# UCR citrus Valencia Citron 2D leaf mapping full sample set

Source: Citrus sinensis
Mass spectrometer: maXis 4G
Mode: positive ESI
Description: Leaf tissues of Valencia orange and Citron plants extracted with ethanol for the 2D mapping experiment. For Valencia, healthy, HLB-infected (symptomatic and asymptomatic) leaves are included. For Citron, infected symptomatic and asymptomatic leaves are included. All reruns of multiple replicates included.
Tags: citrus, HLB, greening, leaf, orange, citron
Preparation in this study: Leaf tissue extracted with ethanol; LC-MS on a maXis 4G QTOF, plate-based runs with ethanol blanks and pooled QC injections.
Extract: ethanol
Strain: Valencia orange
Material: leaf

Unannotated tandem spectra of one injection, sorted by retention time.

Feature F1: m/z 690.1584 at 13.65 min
mz <- c(225.0427, 241.0903, 357.0674, 359.0318, 361.0243, 431.0854, 432.0880, 687.2029, 688.2056, 690.1550)
intensity <- c(0.328, 0.318, 0.371, 0.312, 0.558, 0.629, 0.629, 1.000, 0.480, 0.418)

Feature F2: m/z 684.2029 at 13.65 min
mz <- c(225.0415, 239.0942, 285.0115, 299.0603, 355.0692, 359.0275, 360.0283, 429.0876, 430.0903, 684.2026)
intensity <- c(0.616, 0.545, 0.326, 0.332, 0.591, 0.931, 0.250, 1.000, 0.361, 0.920)

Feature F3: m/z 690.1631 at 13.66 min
mz <- c(225.0407, 239.0926, 241.0917, 359.0289, 361.0251, 430.0903, 431.0851, 432.0871, 687.2016, 688.2004)
intensity <- c(0.449, 0.484, 0.402, 0.462, 0.521, 0.490, 0.647, 0.574, 1.000, 0.538)

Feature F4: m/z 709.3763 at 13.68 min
mz <- c(117.9591, 215.9948, 269.9279, 369.8705, 506.2114, 693.3442, 695.3387, 706.1603, 707.1275, 709.3775)
intensity <- c(0.144, 0.144, 0.144, 0.140, 0.135, 0.248, 0.135, 0.167, 0.671, 1.000)

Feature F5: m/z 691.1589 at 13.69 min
mz <- c(167.0562, 225.0431, 239.0924, 357.0740, 358.0698, 363.0229, 431.0923, 688.2048, 689.1572, 691.1515)
intensity <- c(0.393, 0.366, 0.252, 0.321, 0.342, 0.375, 0.517, 0.264, 1.000, 0.381)

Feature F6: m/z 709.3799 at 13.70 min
mz <- c(139.9410, 331.1491, 625.4360, 653.3276, 693.3418, 694.3581, 695.3724, 706.1443, 707.1265, 709.3854)
intensity <- c(0.088, 0.098, 0.075, 0.080, 0.166, 0.135, 0.086, 0.145, 0.142, 1.000)

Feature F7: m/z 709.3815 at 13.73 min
mz <- c(193.0877, 299.0220, 380.2621, 431.1151, 489.1657, 693.3382, 694.3336, 706.1497, 707.1358, 709.3817)
intensity <- c(0.077, 0.082, 0.087, 0.085, 0.114, 0.075, 0.085, 0.087, 0.116, 1.000)

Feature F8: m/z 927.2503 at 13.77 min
mz <- c(225.0400, 299.0629, 300.0623, 360.0255, 371.1004, 372.1004, 373.0987, 446.1233, 923.0190, 927.2455)
intensity <- c(0.361, 0.535, 0.321, 0.332, 0.783, 0.415, 0.527, 0.337, 0.332, 1.000)

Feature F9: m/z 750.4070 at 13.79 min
mz <- c(219.0923, 331.1435, 387.2076, 693.3503, 694.3512, 695.3498, 709.3811, 710.3841, 711.3798, 712.3815)
intensity <- c(0.032, 0.046, 0.026, 0.133, 0.040, 0.052, 1.000, 0.396, 0.409, 0.155)

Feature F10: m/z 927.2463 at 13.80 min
mz <- c(285.0056, 299.0635, 355.0680, 357.0677, 371.0988, 372.1009, 373.0990, 445.1189, 446.1187, 927.2459)
intensity <- c(0.183, 0.269, 0.300, 0.211, 0.623, 0.415, 0.352, 0.225, 0.186, 1.000)

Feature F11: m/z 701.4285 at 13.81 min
mz <- c(266.9994, 268.9817, 285.0041, 297.0828, 299.0595, 359.0273, 371.1020, 373.1005, 645.3734, 646.3723)
intensity <- c(0.108, 0.101, 0.119, 0.089, 0.112, 0.126, 0.108, 0.105, 1.000, 0.461)

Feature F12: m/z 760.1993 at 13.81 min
mz <- c(207.0318, 223.0628, 225.0430, 266.9995, 285.0076, 299.0553, 355.0735, 359.0327, 371.0988, 760.2033)
intensity <- c(0.326, 1.000, 0.830, 0.357, 0.372, 0.566, 0.477, 0.434, 0.632, 0.546)

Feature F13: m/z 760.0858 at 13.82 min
mz <- c(223.0272, 225.0093, 284.9648, 297.0358, 299.0167, 355.0140, 371.0453, 372.0450, 429.0305, 760.0898)
intensity <- c(0.997, 0.849, 0.329, 0.542, 1.000, 0.708, 0.930, 0.531, 0.411, 0.449)

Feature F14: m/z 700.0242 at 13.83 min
mz <- c(222.9948, 224.9742, 284.9217, 298.9686, 354.9650, 370.9903, 371.9863, 372.9786, 444.9809, 645.1767)
intensity <- c(0.313, 0.292, 0.238, 0.440, 0.520, 1.000, 0.409, 0.207, 0.421, 0.285)

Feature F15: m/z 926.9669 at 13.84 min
mz <- c(224.9735, 284.9253, 298.9706, 354.9630, 355.9611, 356.9598, 358.9251, 370.9908, 371.9893, 926.9631)
intensity <- c(0.602, 0.523, 1.000, 0.818, 0.611, 0.371, 0.417, 0.963, 0.461, 0.657)

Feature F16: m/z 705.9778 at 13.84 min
mz <- c(224.9719, 299.9737, 300.9650, 354.9705, 355.9638, 356.9602, 357.9416, 372.9988, 646.1699, 705.9725)
intensity <- c(0.553, 0.385, 0.441, 0.255, 0.248, 0.286, 0.379, 0.491, 0.323, 1.000)

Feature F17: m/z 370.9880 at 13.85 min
mz <- c(266.9189, 282.9472, 284.9225, 285.9234, 286.9190, 303.9262, 338.9307, 354.9621, 355.9638, 370.9850)
intensity <- c(0.256, 0.131, 0.386, 0.253, 0.122, 0.128, 0.139, 1.000, 0.553, 0.311)

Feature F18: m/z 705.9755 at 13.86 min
mz <- c(281.9717, 298.9638, 300.9753, 356.9628, 358.9234, 373.0027, 446.9875, 447.9974, 646.1808, 705.9757)
intensity <- c(0.235, 0.329, 0.235, 0.309, 0.228, 0.268, 0.309, 0.369, 0.322, 1.000)

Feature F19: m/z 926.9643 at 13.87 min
mz <- c(298.9699, 354.9632, 355.9597, 358.9232, 370.9879, 371.9873, 372.9866, 444.9852, 445.9848, 926.9658)
intensity <- c(0.397, 0.448, 0.329, 0.288, 0.978, 0.846, 0.449, 0.360, 0.328, 1.000)

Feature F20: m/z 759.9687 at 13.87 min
mz <- c(222.9939, 224.9712, 280.9598, 282.9436, 284.9188, 298.9716, 299.9655, 354.9585, 355.9585, 371.9928)
intensity <- c(0.602, 1.000, 0.288, 0.248, 0.363, 0.704, 0.336, 0.566, 0.288, 0.473)

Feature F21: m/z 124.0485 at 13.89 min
mz <- c(83.0323, 105.9258, 124.0483)
intensity <- c(0.012, 0.006, 1.000)

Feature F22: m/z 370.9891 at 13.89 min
mz <- c(266.8941, 266.9172, 284.9214, 298.9676, 354.9599, 355.9668, 356.9550, 369.1515, 369.3132, 370.9872)
intensity <- c(0.112, 0.165, 0.433, 0.121, 1.000, 0.277, 0.143, 0.143, 0.183, 0.214)

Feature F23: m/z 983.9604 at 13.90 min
mz <- c(224.9730, 266.9223, 284.9228, 298.9685, 354.9663, 358.9185, 370.9894, 444.9789, 926.9716, 983.9592)
intensity <- c(0.417, 0.263, 0.377, 0.838, 1.000, 0.496, 0.960, 0.399, 0.351, 0.430)

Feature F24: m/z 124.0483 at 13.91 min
mz <- c(83.0345, 84.0304, 116.9325, 121.9259, 124.0483)
intensity <- c(0.025, 0.011, 0.008, 0.009, 1.000)

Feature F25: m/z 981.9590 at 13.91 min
mz <- c(222.9947, 224.9698, 284.9255, 298.9707, 299.9680, 354.9630, 370.9914, 371.9879, 444.9901, 981.9517)
intensity <- c(0.332, 0.968, 0.441, 1.000, 0.336, 0.450, 0.695, 0.464, 0.245, 0.364)

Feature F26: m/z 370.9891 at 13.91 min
mz <- c(231.0412, 232.9364, 268.8906, 284.9268, 285.9286, 298.9772, 354.9644, 356.9629, 368.9999, 369.3228)
intensity <- c(0.129, 0.156, 0.196, 0.222, 0.151, 0.156, 1.000, 0.320, 0.142, 0.138)

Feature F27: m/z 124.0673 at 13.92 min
mz <- c(83.0472, 107.0448, 115.9464, 124.0674)
intensity <- c(0.019, 0.012, 0.013, 1.000)

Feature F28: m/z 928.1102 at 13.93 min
mz <- c(284.9716, 299.0171, 355.0164, 357.0137, 371.0478, 372.0464, 373.0395, 429.0267, 447.0505, 928.1079)
intensity <- c(0.243, 0.338, 0.268, 0.268, 0.383, 0.467, 0.345, 0.248, 0.402, 1.000)

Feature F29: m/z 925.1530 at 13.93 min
mz <- c(225.0115, 284.9669, 299.0140, 300.0182, 355.0175, 356.0141, 358.9751, 371.0424, 445.0515, 921.8710)
intensity <- c(0.377, 0.493, 0.602, 0.274, 1.000, 0.303, 0.433, 0.810, 0.527, 0.755)

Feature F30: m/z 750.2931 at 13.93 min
mz <- c(221.1205, 471.0737, 489.0878, 693.2495, 695.2460, 709.2726, 710.2806, 711.2733, 712.2750, 713.2481)
intensity <- c(0.088, 0.088, 0.105, 0.117, 0.088, 1.000, 0.263, 0.404, 0.074, 0.074)
